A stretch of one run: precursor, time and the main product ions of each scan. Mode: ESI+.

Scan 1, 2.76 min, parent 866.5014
866.4890 (999)

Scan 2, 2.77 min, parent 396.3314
121.1067 (360)
160.0764 (446)
164.1309 (429)
207.0606 (510)
233.0743 (407)
245.0536 (386)
257.0461 (999)
274.0490 (347)
331.2130 (352)
337.1966 (360)
344.1611 (356)

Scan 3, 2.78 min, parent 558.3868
89.0598 (975)
119.0840 (878)
120.0812 (830)
124.0394 (620)
133.0889 (999)
147.0421 (757)
167.0697 (725)
249.0460 (717)
251.0898 (661)
355.1085 (620)
416.3565 (669)
481.2621 (661)

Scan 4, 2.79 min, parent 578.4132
91.0405 (117)
114.0969 (196)
126.1304 (125)
127.0423 (103)
145.1057 (155)
147.1169 (122)
152.1163 (122)
157.1024 (112)
159.1224 (160)
161.1329 (506)
168.1029 (95)
173.1334 (176)
177.1132 (149)
180.1048 (159)
255.2107 (999)
256.2150 (422)
271.2039 (103)
273.2132 (152)
435.2708 (292)
560.3990 (826)
561.4067 (305)
576.3868 (546)

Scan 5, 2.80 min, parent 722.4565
133.0893 (96)
180.0993 (87)
311.1347 (71)
382.6909 (75)
398.3493 (107)
486.0554 (78)
583.2488 (77)
598.0464 (71)
599.3119 (90)
720.4332 (999)

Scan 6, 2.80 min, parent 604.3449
133.0866 (999)
144.0785 (521)
166.0947 (291)
177.1143 (982)
178.1203 (168)
188.1058 (394)
221.1416 (241)
283.1792 (217)
287.1418 (144)
375.2010 (219)
398.3349 (196)
399.3393 (170)
479.2388 (155)
601.3299 (737)
601.8297 (668)
602.3326 (365)
602.8268 (149)

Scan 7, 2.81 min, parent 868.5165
868.5055 (999)

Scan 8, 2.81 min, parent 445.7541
98.0983 (47)
128.0730 (11)
129.0545 (14)
158.9965 (10)
237.0326 (14)
372.7190 (25)
373.2137 (19)
380.3334 (18)
398.3420 (999)
399.3429 (317)
400.3476 (61)
428.3133 (34)
430.3242 (39)

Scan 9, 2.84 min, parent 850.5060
850.4937 (999)

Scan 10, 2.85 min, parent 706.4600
123.0488 (22)
129.1003 (21)
139.0403 (23)
180.1040 (24)
229.0891 (22)
325.0923 (21)
435.1553 (20)
582.0101 (22)
602.0234 (61)
622.0515 (23)
644.0164 (46)
704.3312 (25)
704.4363 (548)
706.4517 (999)

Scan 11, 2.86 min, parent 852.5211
850.4948 (58)
852.5107 (999)

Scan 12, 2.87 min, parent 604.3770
87.0455 (64)
89.0592 (212)
102.0714 (34)
113.0618 (39)
124.0815 (39)
133.0865 (999)
134.0869 (56)
136.0822 (46)
175.1013 (58)
177.1127 (276)
178.1137 (32)
221.1212 (34)
221.1419 (40)
239.1497 (63)
271.0610 (38)
283.1834 (49)
285.1208 (37)
339.2248 (44)
343.1659 (53)
388.0785 (34)
398.3543 (75)
560.3713 (33)

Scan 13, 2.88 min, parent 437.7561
79.0549 (59)
85.0288 (87)
85.0851 (57)
95.0555 (73)
98.0979 (442)
103.0569 (56)
107.0532 (96)
119.0519 (53)
123.0463 (79)
137.0253 (81)
188.0286 (54)
251.0804 (68)
269.0478 (75)
293.1368 (53)
339.2213 (74)
344.2032 (55)
380.3022 (68)
380.3326 (90)
398.3437 (999)
399.3455 (311)
400.3499 (131)
435.1996 (54)

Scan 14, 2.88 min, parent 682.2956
119.0492 (19)
145.0286 (12)
147.0450 (72)
175.0407 (30)
177.0548 (41)
179.0723 (104)
180.0749 (16)
207.0668 (297)
208.0708 (37)
221.0824 (999)
222.0859 (121)
403.1391 (31)
623.2112 (66)
624.2145 (19)

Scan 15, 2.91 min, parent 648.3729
89.0587 (272)
133.0874 (999)
144.0788 (308)
166.0906 (287)
177.1135 (627)
188.1027 (438)
210.1178 (148)
221.1389 (443)
283.1728 (153)
613.3390 (142)
645.3522 (521)
645.8536 (476)
646.3555 (372)

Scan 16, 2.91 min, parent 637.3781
89.0606 (229)
131.0733 (85)
133.0868 (999)
134.0882 (77)
144.0798 (141)
166.0918 (63)
177.1137 (959)
178.1149 (84)
188.1047 (67)
199.1259 (52)
221.1393 (319)
283.1757 (190)
287.1472 (76)
309.1877 (63)
331.1753 (82)
391.1965 (80)
419.2223 (52)
463.2485 (63)
507.2777 (63)
567.2984 (53)
602.0186 (51)
613.3416 (71)

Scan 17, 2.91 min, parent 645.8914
89.0616 (192)
131.0702 (80)
133.0863 (999)
134.0886 (69)
144.0780 (375)
166.0925 (246)
177.1130 (947)
188.1052 (315)
210.1169 (114)
221.1392 (256)
283.1740 (172)
309.1885 (91)
391.1933 (65)
551.3055 (98)
567.2985 (72)
569.3117 (66)
613.3396 (80)
644.0122 (173)

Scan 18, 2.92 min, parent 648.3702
89.0600 (12)
133.0870 (44)
134.0900 (5)
144.0779 (23)
166.0914 (10)
177.1134 (40)
188.1049 (12)
210.1190 (6)
221.1353 (10)
283.1719 (8)
391.1946 (6)
479.2446 (6)
551.3029 (5)
645.3540 (31)
645.8529 (22)
646.3564 (11)
648.3614 (999)

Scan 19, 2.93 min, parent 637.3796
89.0616 (319)
117.0935 (66)
133.0867 (999)
134.0910 (58)
144.0773 (127)
175.1009 (53)
177.1124 (846)
178.1160 (109)
195.1255 (80)
199.0957 (75)
221.1416 (233)
265.1615 (73)
283.1737 (222)
287.1501 (66)
327.1951 (68)
375.2005 (56)
391.1970 (57)
419.2281 (88)
479.2481 (66)
525.2816 (89)
569.3514 (60)
602.0225 (179)

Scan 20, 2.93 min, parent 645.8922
89.0620 (135)
117.0937 (73)
131.0702 (78)
133.0862 (999)
144.0799 (163)
166.0892 (151)
177.1145 (878)
196.0848 (86)
221.1370 (317)
222.1461 (77)
232.1349 (110)
239.1488 (113)
240.1077 (75)
283.1748 (256)
287.1418 (92)
393.1976 (92)
419.2138 (76)
463.2473 (79)
495.1717 (72)
523.2696 (81)
613.3417 (178)
644.0145 (265)

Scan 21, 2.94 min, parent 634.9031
89.0604 (255)
115.0835 (58)
117.0894 (95)
124.0814 (71)
133.0861 (999)
146.0960 (56)
163.0386 (76)
168.1022 (60)
175.1029 (75)
177.0555 (73)
177.1139 (769)
178.1182 (67)
199.0914 (83)
217.0892 (64)
221.1387 (381)
244.1250 (63)
283.1777 (158)
346.1525 (60)
419.2200 (56)
567.2899 (65)
595.3433 (65)
633.3591 (102)

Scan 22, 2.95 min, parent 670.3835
89.0618 (20)
123.0467 (8)
131.0719 (9)
133.0872 (51)
144.0778 (27)
177.1128 (65)
188.1036 (40)
210.1199 (12)
221.1425 (24)
283.1796 (17)
309.1920 (10)
331.1794 (7)
463.2470 (9)
567.2952 (11)
602.0132 (22)
613.3356 (9)
622.0225 (42)
623.0380 (15)
667.3697 (24)
667.8671 (36)
668.3747 (18)
670.3756 (999)

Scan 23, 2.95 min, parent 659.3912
89.0612 (355)
133.0867 (999)
166.0904 (107)
177.1124 (731)
178.1167 (93)
188.1035 (123)
199.0962 (72)
199.1257 (61)
210.1173 (73)
221.1412 (362)
222.1413 (60)
239.1464 (63)
243.1203 (55)
265.1681 (74)
283.1775 (148)
331.1715 (65)
375.1971 (76)
391.1953 (60)
419.2292 (80)
435.2210 (56)
602.0175 (76)
657.3523 (99)

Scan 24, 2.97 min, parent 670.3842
89.0617 (279)
133.0869 (999)
144.0792 (499)
166.0910 (277)
177.1135 (796)
188.1059 (303)
199.0959 (152)
221.1398 (252)
283.1761 (193)
667.3701 (496)
667.8680 (498)
668.3715 (383)

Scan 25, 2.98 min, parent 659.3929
89.0612 (217)
117.0895 (67)
131.0703 (70)
133.0871 (999)
134.0900 (86)
144.0777 (85)
166.0954 (57)
177.1126 (871)
188.1035 (68)
221.1401 (221)
265.1604 (53)
283.1731 (115)
309.1890 (51)
331.1718 (89)
419.2228 (59)
463.2469 (49)
481.2655 (64)
602.0236 (50)
611.3113 (51)
613.3478 (59)
655.3464 (83)
657.3636 (62)

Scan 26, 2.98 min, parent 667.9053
89.0604 (239)
133.0875 (826)
144.0780 (290)
166.0905 (178)
177.1133 (999)
178.1138 (80)
188.1028 (224)
221.1401 (197)
239.1497 (97)
265.1616 (76)
283.1768 (170)
287.1475 (70)
401.1393 (73)
419.2243 (62)
479.2447 (66)
508.2144 (164)
568.3126 (63)
613.3340 (66)
622.0290 (236)
623.0126 (70)
633.2951 (119)
657.3643 (75)

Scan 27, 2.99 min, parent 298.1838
122.0971 (124)
126.0932 (340)
127.0933 (120)
134.0999 (126)
152.0720 (310)
160.0769 (159)
166.0881 (924)
167.0937 (116)
178.0881 (320)
180.1024 (419)
198.1177 (280)
211.1257 (240)
212.1316 (457)
213.1383 (370)
225.1400 (388)
226.1448 (141)
227.1530 (144)
230.1246 (112)
271.1415 (258)
272.1514 (632)
285.1603 (999)
286.1633 (124)

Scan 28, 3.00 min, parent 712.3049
133.0878 (19)
147.0453 (63)
175.0429 (18)
179.0707 (60)
188.1044 (11)
207.0680 (190)
208.0707 (20)
251.0923 (999)
252.0962 (120)
253.0981 (13)
403.1323 (17)
404.1378 (10)
653.2148 (13)
709.4582 (24)
712.2944 (40)

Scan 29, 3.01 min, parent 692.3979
89.0614 (187)
133.0873 (999)
144.0786 (634)
166.0914 (484)
177.1131 (684)
188.1056 (269)
221.1376 (253)
689.3799 (458)
689.8799 (596)
690.3805 (375)

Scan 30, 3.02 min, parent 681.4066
89.0613 (228)
133.0871 (999)
134.0884 (91)
144.0786 (172)
166.0918 (94)
175.0987 (62)
177.1135 (690)
178.1171 (85)
188.1033 (67)
199.0939 (62)
221.0788 (76)
221.1402 (231)
239.1504 (49)
243.1243 (72)
265.1649 (64)
283.1762 (162)
331.1775 (60)
375.1960 (55)
481.2635 (52)
551.3032 (52)
567.2990 (58)
569.3095 (61)

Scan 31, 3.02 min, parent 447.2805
89.0453 (42)
89.0612 (310)
100.0786 (25)
102.0656 (28)
113.0608 (80)
115.0732 (32)
128.0698 (95)
133.0871 (512)
145.0398 (31)
161.1330 (63)
177.1136 (244)
213.0833 (25)
239.1478 (47)
251.0691 (31)
273.2193 (45)
285.0737 (32)
324.1465 (151)
325.1503 (43)
429.3191 (34)
430.3315 (999)
431.3372 (253)
432.3364 (51)

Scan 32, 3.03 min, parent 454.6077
87.0457 (226)
89.0590 (344)
115.0760 (62)
123.0484 (60)
133.0445 (57)
133.0863 (999)
137.0604 (55)
168.1093 (68)
175.0949 (62)
177.1127 (627)
178.1161 (73)
221.1390 (174)
261.1322 (78)
284.1854 (60)
287.1543 (80)
305.1578 (142)
331.1744 (114)
349.1848 (254)
393.2090 (195)
419.2283 (68)
435.2188 (91)
437.2342 (176)

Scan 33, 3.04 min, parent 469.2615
133.0873 (999)
144.0814 (236)
160.0443 (230)
163.0260 (280)
177.1133 (537)
178.1132 (192)
189.0448 (213)
199.1485 (197)
205.0228 (180)
207.0569 (884)
213.1258 (214)
218.1076 (392)
221.1391 (267)
222.0179 (173)
233.0718 (553)
251.0809 (904)
277.0978 (659)
283.1733 (187)
321.1266 (219)
347.1403 (203)
453.2042 (203)
467.2510 (237)

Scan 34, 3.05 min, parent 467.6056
87.0463 (114)
89.0593 (142)
102.0695 (110)
131.0567 (104)
133.0880 (999)
159.1183 (161)
173.1335 (164)
177.1147 (353)
185.1331 (165)
187.1555 (112)
199.1008 (106)
221.1419 (126)
233.0754 (153)
233.1562 (188)
243.1434 (157)
251.0835 (247)
277.0959 (197)
303.1588 (104)
321.1200 (165)
349.1810 (218)
393.2079 (286)
437.2364 (127)

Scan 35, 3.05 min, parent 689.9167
87.0458 (90)
89.0598 (134)
102.0706 (92)
129.1016 (39)
133.0871 (999)
155.1004 (55)
157.0896 (53)
166.0888 (68)
175.1039 (39)
177.1129 (515)
178.1151 (39)
199.1250 (54)
221.1410 (123)
265.1576 (47)
283.1763 (84)
430.3327 (69)
431.3352 (43)
455.9847 (40)
519.9887 (44)
540.0044 (103)
602.0248 (129)
622.0321 (46)

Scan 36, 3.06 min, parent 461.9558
73.0296 (30)
80.0543 (35)
87.0446 (64)
89.0605 (655)
102.0702 (156)
111.0753 (39)
113.0605 (50)
115.0769 (62)
117.0880 (61)
131.0710 (56)
133.0872 (999)
159.1025 (36)
162.0933 (32)
177.1153 (280)
178.1147 (61)
195.1176 (65)
221.1349 (55)
239.1507 (73)
283.1768 (50)
297.1248 (81)
393.2073 (36)
460.3875 (40)

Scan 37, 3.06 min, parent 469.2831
87.0449 (66)
89.0605 (370)
102.0692 (88)
133.0870 (999)
134.0877 (49)
146.0951 (67)
177.1126 (665)
178.1175 (52)
221.1393 (148)
239.1490 (53)
243.1203 (64)
283.1775 (70)
287.1502 (89)
305.1561 (109)
331.1754 (74)
349.1844 (208)
375.2007 (53)
393.2074 (232)
394.2180 (70)
419.2215 (86)
437.2357 (197)
438.2365 (49)

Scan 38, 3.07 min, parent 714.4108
89.0611 (5)
133.0867 (33)
144.0792 (24)
166.0924 (19)
177.1119 (28)
188.1044 (10)
210.1178 (7)
221.1408 (10)
711.3934 (20)
711.8917 (17)
712.3994 (11)
714.4012 (999)

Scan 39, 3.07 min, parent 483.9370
89.0595 (106)
133.0872 (493)
144.0792 (175)
166.0931 (111)
174.0759 (102)
177.1127 (381)
196.0874 (212)
207.0550 (271)
210.1170 (114)
218.1020 (125)
221.1399 (102)
233.0707 (215)
240.1103 (114)
251.0817 (537)
277.0976 (347)
303.1121 (106)
321.1234 (144)
481.2601 (122)
481.9227 (508)
482.2618 (486)
483.9302 (999)

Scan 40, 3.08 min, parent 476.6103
89.0620 (408)
133.0873 (999)
139.0534 (150)
144.0777 (95)
163.0296 (99)
175.0982 (139)
177.1135 (743)
178.1162 (96)
199.0979 (156)
207.0580 (358)
218.1007 (99)
221.1426 (205)
233.0704 (133)
240.1125 (115)
251.0781 (162)
277.0972 (154)
283.1799 (125)
375.1900 (117)
393.2081 (125)
394.2240 (106)
435.2174 (166)
437.2317 (121)

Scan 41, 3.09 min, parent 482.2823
89.0596 (278)
131.0727 (142)
133.0880 (774)
134.0891 (124)
139.0541 (115)
144.0786 (146)
174.0743 (171)
177.1125 (999)
189.0432 (159)
196.0864 (179)
207.0539 (371)
221.1381 (334)
233.0711 (143)
243.1178 (167)
251.0835 (460)
277.0971 (439)
283.1772 (107)
305.1554 (124)
393.2080 (264)
437.2419 (176)
463.2489 (109)

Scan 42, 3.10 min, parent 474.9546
87.0271 (34)
87.0424 (46)
89.0587 (346)
90.0664 (43)
102.0668 (56)
115.0764 (52)
116.0829 (32)
117.0930 (78)
124.0792 (35)
131.0710 (85)
133.0868 (999)
134.0924 (36)
146.0952 (42)
174.0767 (92)
177.0806 (31)
177.1129 (294)
221.1382 (79)
239.1437 (37)
251.0810 (31)
283.1747 (47)
391.1840 (35)
419.2298 (38)

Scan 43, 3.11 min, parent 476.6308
87.0452 (201)
89.0605 (708)
95.0510 (21)
102.0690 (102)
111.0726 (34)
113.0620 (31)
115.0749 (51)
117.0952 (46)
124.0831 (36)
131.0725 (52)
133.0871 (999)
134.0885 (87)
146.0937 (25)
159.1027 (59)
175.1012 (36)
177.1122 (303)
178.1167 (89)
179.1230 (21)
195.1255 (32)
221.1376 (64)
239.1536 (67)
339.2173 (20)

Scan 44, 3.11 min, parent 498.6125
89.0605 (68)
133.0866 (208)
144.0778 (86)
147.0401 (50)
177.1140 (150)
182.0600 (55)
188.1052 (71)
196.0877 (75)
207.0565 (85)
233.0733 (90)
251.0813 (140)
262.1266 (50)
277.0951 (140)
321.1243 (57)
482.2595 (45)
496.6004 (461)
496.9342 (416)
498.6058 (999)

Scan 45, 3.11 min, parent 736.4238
89.0594 (6)
133.0873 (44)
144.0782 (33)
166.0917 (24)
177.1134 (30)
178.1210 (6)
188.1048 (18)
210.1172 (6)
221.1407 (14)
254.1438 (7)
733.4069 (29)
733.9057 (18)
734.4077 (15)
734.9106 (6)
736.4144 (999)

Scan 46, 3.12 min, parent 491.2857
89.0607 (284)
133.0869 (999)
139.0523 (105)
144.0776 (177)
174.0733 (178)
177.1136 (714)
188.1036 (85)
196.0862 (121)
199.0932 (122)
207.0579 (137)
218.0997 (115)
221.1385 (173)
233.0732 (98)
251.0826 (119)
277.0963 (157)
283.1777 (147)
331.1696 (133)
347.1718 (84)
349.1820 (93)
435.2189 (83)
437.2355 (140)
481.2603 (204)

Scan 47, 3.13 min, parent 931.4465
147.0437 (168)
148.0476 (32)
150.0910 (45)
219.1508 (254)
222.1140 (408)
223.1171 (63)
291.1707 (204)
292.1757 (39)
293.1020 (169)
293.1866 (425)
294.1903 (47)
383.1945 (45)
439.2687 (150)
440.2608 (83)
457.2809 (121)
603.3217 (39)
621.3275 (372)
622.3309 (111)
639.3377 (615)
640.3419 (234)
641.3454 (59)
931.4334 (999)

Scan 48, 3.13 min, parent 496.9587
89.0608 (280)
102.0684 (183)
124.0816 (143)
133.0866 (999)
134.0907 (98)
166.0931 (134)
174.0719 (104)
177.1128 (832)
196.0859 (115)
207.0556 (153)
221.1396 (236)
251.0800 (198)
277.0934 (240)
283.1725 (123)
305.1572 (175)
347.1666 (112)
349.1857 (149)
375.2024 (118)
393.2074 (176)
394.2136 (101)
437.2367 (223)
481.2565 (254)

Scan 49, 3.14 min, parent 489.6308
80.0558 (36)
87.0438 (39)
89.0612 (334)
102.0693 (187)
113.0602 (46)
117.0916 (78)
124.0817 (43)
131.0738 (39)
133.0866 (999)
134.0876 (63)
159.0995 (41)
174.0760 (36)
175.0972 (59)
177.1125 (519)
178.1186 (44)
199.0944 (36)
221.1395 (93)
239.1488 (126)
251.0852 (41)
283.1785 (44)
305.1622 (44)
437.2295 (44)

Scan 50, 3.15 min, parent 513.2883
89.0601 (55)
133.0869 (176)
144.0777 (75)
147.0398 (45)
160.0489 (50)
166.0921 (66)
177.1140 (151)
188.1049 (39)
196.0883 (34)
207.0558 (55)
221.1378 (50)
233.0708 (46)
251.0806 (112)
277.0961 (66)
321.1212 (34)
511.2754 (392)
511.6101 (398)
513.2808 (999)

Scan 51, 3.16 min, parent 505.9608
89.0610 (282)
133.0868 (999)
134.0913 (71)
139.0533 (76)
144.0786 (250)
152.0626 (151)
166.0919 (110)
174.0742 (175)
177.1131 (702)
188.1044 (110)
196.0879 (135)
199.0954 (127)
207.0536 (76)
218.1019 (71)
221.1404 (206)
251.0804 (122)
277.0972 (118)
287.1458 (74)
331.1703 (87)
435.2177 (74)
437.2328 (110)
481.2607 (117)

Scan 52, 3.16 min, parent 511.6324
89.0598 (230)
133.0875 (999)
138.0313 (166)
144.0771 (265)
160.0456 (190)
166.0923 (343)
174.0743 (193)
177.1141 (753)
188.1038 (408)
196.0848 (199)
207.0569 (284)
221.1399 (302)
233.0730 (316)
240.1132 (151)
251.0825 (482)
277.0965 (421)
321.1252 (186)
496.9323 (151)

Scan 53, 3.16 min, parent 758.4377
89.0619 (18)
133.0869 (74)
134.0927 (6)
144.0768 (30)
166.0907 (23)
177.1127 (72)
188.1048 (23)
189.1043 (8)
210.1168 (17)
221.1405 (20)
222.1456 (6)
232.1301 (7)
283.1761 (13)
331.1776 (7)
419.2238 (7)
683.3746 (7)
701.4014 (13)
755.4241 (25)
755.9125 (34)
756.4271 (11)
756.9254 (6)
758.4281 (999)

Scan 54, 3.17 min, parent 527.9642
89.0603 (84)
133.0871 (324)
144.0781 (244)
147.0389 (81)
166.0896 (104)
177.1137 (288)
188.1047 (167)
207.0566 (103)
221.1405 (144)
233.0731 (94)
251.0797 (160)
262.1248 (69)
277.0954 (130)
283.1755 (72)
525.9520 (866)
526.2842 (999)

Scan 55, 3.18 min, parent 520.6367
89.0610 (326)
133.0875 (999)
144.0786 (449)
152.0611 (127)
166.0921 (240)
174.0736 (197)
177.1132 (928)
178.1173 (102)
188.1049 (253)
196.0874 (151)
199.0956 (101)
210.1161 (122)
221.1389 (275)
251.0827 (132)
277.0984 (124)
283.1754 (200)
309.1888 (118)
331.1728 (104)
391.1938 (100)
393.2058 (106)
437.2361 (115)
481.2607 (140)

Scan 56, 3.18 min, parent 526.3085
89.0615 (211)
133.0870 (999)
144.0786 (531)
147.0406 (230)
166.0917 (348)
174.0741 (196)
177.1125 (797)
188.1042 (271)
196.0871 (230)
218.1019 (207)
221.1395 (250)
251.0813 (292)
277.0976 (274)
511.2747 (210)

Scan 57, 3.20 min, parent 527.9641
89.0618 (161)
133.0872 (577)
144.0783 (279)
166.0921 (176)
177.1137 (424)
188.1028 (122)
196.0894 (87)
207.0550 (83)
218.0997 (83)
221.1400 (146)
233.0710 (114)
251.0814 (227)
277.0945 (149)
321.1225 (101)
525.2803 (83)
525.9534 (908)
526.2858 (999)

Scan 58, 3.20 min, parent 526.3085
89.0592 (311)
133.0872 (999)
138.0346 (151)
144.0782 (523)
147.0395 (168)
166.0901 (201)
174.0739 (159)
177.1128 (843)
188.1057 (346)
196.0878 (185)
207.0551 (202)
221.1396 (269)
233.0716 (198)
240.1141 (203)
251.0808 (209)
277.0979 (400)
283.1778 (172)
437.2300 (159)
481.2622 (160)

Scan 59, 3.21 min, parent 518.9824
89.0604 (222)
133.0868 (999)
144.0762 (77)
152.0593 (77)
174.0738 (89)
177.1145 (678)
178.1105 (53)
188.1033 (52)
199.0938 (82)
221.1402 (215)
239.1521 (57)
251.0806 (87)
283.1755 (154)
287.1492 (90)
391.1962 (70)
393.2091 (67)
419.2285 (53)
435.2218 (60)
437.2350 (62)
479.2471 (64)
481.2652 (56)
507.2803 (51)

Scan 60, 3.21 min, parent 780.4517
87.0461 (20)
89.0615 (55)
90.0642 (20)
113.0606 (26)
115.0798 (17)
131.0732 (17)
133.0873 (235)
144.0795 (61)
166.0936 (34)
175.0952 (23)
177.1135 (206)
178.1195 (17)
219.1233 (20)
221.1421 (78)
239.1510 (20)
265.1663 (32)
375.1967 (17)
622.0233 (19)
777.4302 (33)
777.9238 (22)
778.4435 (25)
780.4417 (999)

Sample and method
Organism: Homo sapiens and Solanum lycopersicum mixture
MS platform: maXis
Serum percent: 25
Material: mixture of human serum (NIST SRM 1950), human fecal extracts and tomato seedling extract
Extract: 70/30 methanol/water, SPE Oasis HLB
Study: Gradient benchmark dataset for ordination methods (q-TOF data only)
